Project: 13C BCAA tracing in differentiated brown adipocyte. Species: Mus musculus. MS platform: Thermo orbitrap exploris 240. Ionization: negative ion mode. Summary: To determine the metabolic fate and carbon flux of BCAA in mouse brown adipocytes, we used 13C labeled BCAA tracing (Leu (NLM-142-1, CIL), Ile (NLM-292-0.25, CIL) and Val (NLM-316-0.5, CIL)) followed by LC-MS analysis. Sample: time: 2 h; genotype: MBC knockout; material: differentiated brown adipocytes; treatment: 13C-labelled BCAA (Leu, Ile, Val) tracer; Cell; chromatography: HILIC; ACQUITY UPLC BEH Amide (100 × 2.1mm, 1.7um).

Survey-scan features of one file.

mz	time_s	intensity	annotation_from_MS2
339.2324	36	3.7e7
273.1273	36	1.7e7
205.1598	36	1.4e7
165.0409	36	1.0e7
233.1548	36	6.0e6
497.0766	36	2.6e6
274.1252	36	1.6e6
447.0639	36	1.4e6
313.0787	37	1.1e7
423.0576	37	4.1e6
112.9881	37	2.4e6
211.1340	37	2.3e6
314.0779	37	1.9e6
373.0448	37	1.7e6
315.0756	37	1.3e6
202.0788	38	2.9e8
170.9855	38	1.1e8	C7H4ClO3-
434.2659	38	9.1e7
374.2445	38	6.2e7
239.0598	38	3.8e7
437.2405	38	2.5e7
410.2214	38	8.7e6
223.0284	38	7.6e6
481.2021	38	6.9e6
355.2275	38	6.7e6	C23H31O3-
240.0594	38	5.7e6
359.0472	38	2.0e6
203.0743	38	1.1e6
224.0280	38	1.1e6
299.0265	38	9.4e5
158.0612	39	8.2e6	Indole-3-acetaldehyde, C10H9NO [M-H]-
82.9541	39	5.1e6
259.1116	39	1.6e6
415.3063	40	2.7e7
162.9537	40	8.3e6
391.2619	40	3.3e6
373.2593	40	3.0e6
119.9761	40	2.4e6	C2H2NO3S-
84.9512	40	1.6e6
165.0409	41	1.8e7
